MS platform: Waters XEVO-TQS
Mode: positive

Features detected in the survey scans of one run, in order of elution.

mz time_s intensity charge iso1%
133.301 86 1.9e6 - -
219.369 86 1.8e6 - -
121.326 86 1.7e6 - -
97.758 86 1.5e6 - -
97.822 86 1.5e6 - -
141.883 86 1.3e6 - -
94.684 86 1.2e6 - -
124.720 86 1.1e6 - -
60.420 86 1.1e6 - -
153.410 87 3.0e6 - -
158.341 87 1.7e6 - -
112.168 87 1.7e6 - -
161.223 87 1.5e6 - -
68.938 87 1.4e6 - -
73.869 87 1.3e6 - -
112.296 87 1.1e6 - -
145.149 87 1.1e6 - -
56.513 87 1.1e6 - -
204.897 87 1.0e6 - -
111.399 88 2.2e6 - -
295.122 88 2.0e6 - -
69.642 88 2.0e6 - -
73.998 88 1.7e6 - -
72.204 88 1.5e6 - -
82.708 88 1.5e6 - -
110.246 88 1.5e6 - -
74.126 88 1.5e6 - -
159.046 88 1.4e6 - -
98.398 88 1.3e6 - -
108.901 88 1.3e6 - -
196.893 88 1.3e6 - -
121.134 88 1.3e6 - -
122.927 88 1.2e6 - -
205.281 88 1.1e6 - -
69.066 88 1.1e6 - -
105.123 88 8.3e5 - -
174.351 89 2.0e6 - -
71.756 89 1.9e6 - -
164.681 89 1.5e6 - -
179.154 89 1.5e6 - -
96.861 89 1.4e6 - -
103.778 90 1.4e6 - -
134.838 90 1.2e6 - -
177.489 90 1.2e6 - -
178.834 90 1.1e6 - -
82.644 90 1.0e6 - -
85.269 91 1.7e6 - -
98.142 91 1.6e6 - -
97.182 91 1.6e6 - -
84.885 91 1.5e6 - -
56.321 91 1.4e6 - -
280.587 91 1.3e6 - -
158.405 91 1.3e6 - -
177.233 92 2.0e6 - -
70.347 92 1.5e6 - -
137.400 92 1.3e6 - -
109.094 92 1.3e6 - -
72.268 92 1.1e6 - -
177.361 93 3.3e6 - -
94.812 93 1.6e6 - -
97.310 93 1.4e6 - -
59.459 93 1.3e6 - -
91.097 93 1.2e6 - -
136.055 93 1.1e6 - -
175.376 94 2.2e6 - -
295.058 94 1.9e6 - -
294.674 94 1.8e6 - -
94.940 94 1.7e6 - -
71.820 95 2.2e6 - -
109.222 95 1.7e6 - -
280.459 95 1.6e6 - -
57.282 95 1.6e6 - -
91.290 95 1.4e6 - -
98.270 95 1.4e6 - -
115.946 95 1.4e6 - -
68.746 95 1.4e6 - -
135.799 95 1.4e6 - -
72.140 95 1.4e6 - -
96.797 95 1.4e6 - -
161.031 95 1.2e6 - -
95.260 96 2.0e6 - -
136.696 96 2.0e6 - -
294.994 96 1.6e6 - -
97.950 96 1.5e6 - -
173.903 96 1.5e6 - -
58.499 96 1.3e6 - -
135.991 96 1.2e6 - -
165.193 97 2.4e6 - -
137.272 97 2.4e6 - -
95.068 97 2.3e6 - -
97.053 97 2.2e6 - -
84.629 97 1.9e6 - -
174.735 97 1.8e6 - -
157.573 97 1.8e6 - -
105.059 97 1.2e6 - -
165.001 98 2.6e6 - -
121.070 98 2.5e6 - -
175.248 98 2.3e6 - -
154.499 98 2.1e6 - -
132.597 98 1.7e6 - -
90.969 98 1.6e6 - -
179.026 98 1.5e6 - -
132.149 98 1.3e6 - -
84.373 98 1.2e6 - -
57.538 98 1.1e6 - -
104.226 99 1.8e6 - -
112.040 99 1.6e6 - -
60.804 99 1.3e6 - -
113.897 99 1.2e6 - -
137.144 100 2.2e6 - -
256.958 100 1.6e6 - -
96.157 100 1.6e6 - -
132.213 100 1.4e6 - -
130.996 100 1.3e6 - -
119.468 100 1.2e6 - -
125.040 100 1.1e6 - -
116.779 101 3.8e6 - -
116.587 101 2.8e6 - -
94.876 101 2.2e6 - -
116.523 101 2.1e6 - -
219.434 101 2.0e6 - -
132.661 101 1.9e6 - -
218.665 101 1.6e6 - -
164.809 102 2.1e6 - -
176.785 102 2.1e6 - -
132.725 102 2.1e6 - -
160.839 102 2.0e6 - -
112.104 102 1.9e6 - -
104.354 102 1.6e6 - -
94.812 102 1.5e6 - -
96.669 102 1.4e6 - -
161.287 102 1.3e6 - -
55.616 102 1.1e6 - -
174.095 102 1.0e6 - -
164.745 103 2.0e6 - -
136.568 103 1.9e6 - -
113.961 103 1.6e6 - -
110.182 103 1.5e6 - -
137.336 103 1.5e6 - -
83.732 103 1.5e6 - -
73.805 103 1.4e6 - -
154.435 103 1.4e6 - -
72.076 103 1.2e6 - -
85.269 103 1.2e6 - -
177.617 103 1.1e6 - -
96.861 103 1.0e6 - -
103.970 104 1.8e6 - -
157.637 104 1.8e6 - -
294.930 104 1.7e6 - -
108.966 104 1.6e6 - -
158.085 104 1.5e6 - -
98.398 104 1.5e6 - -
69.066 104 1.4e6 - -
120.813 104 1.2e6 - -
83.284 104 1.0e6 - -
196.380 105 2.1e6 - -
84.245 105 2.0e6 - -
159.110 105 1.8e6 - -
111.911 105 1.6e6 - -
95.324 105 1.5e6 - -
176.721 105 1.4e6 - -
177.937 105 1.3e6 - -
111.976 105 1.2e6 - -
136.888 106 2.7e6 - -
133.173 106 2.3e6 - -
80.978 106 2.0e6 - -
104.162 106 1.8e6 - -
109.350 106 1.7e6 - -
109.286 106 1.6e6 - -
137.400 106 1.5e6 - -
72.140 106 1.4e6 - -
97.886 106 1.4e6 - -
295.122 106 1.4e6 - -
158.405 106 1.3e6 - -
364.980 106 1.3e6 - -
94.620 106 1.1e6 - -
121.198 106 1.0e6 - -
132.981 107 2.0e6 - -
97.758 107 1.9e6 - -
195.612 107 1.9e6 - -
148.543 107 1.8e6 - -
84.181 107 1.6e6 - -
59.459 107 1.5e6 - -
295.442 107 1.3e6 - -
90.713 107 1.2e6 - -
73.613 107 1.1e6 - -
103.650 107 1.1e6 - -
196.828 107 1.1e6 - -
124.144 108 1.8e6 - -
181.395 108 1.8e6 - -
159.174 108 1.7e6 - -
103.842 108 1.6e6 - -
179.282 108 1.5e6 - -
159.302 108 1.4e6 - -
80.914 108 1.3e6 - -
177.361 108 1.1e6 - -
178.001 108 9.7e5 - -
108.773 109 1.7e6 - -
71.692 109 1.5e6 - -
149.376 109 1.5e6 - -
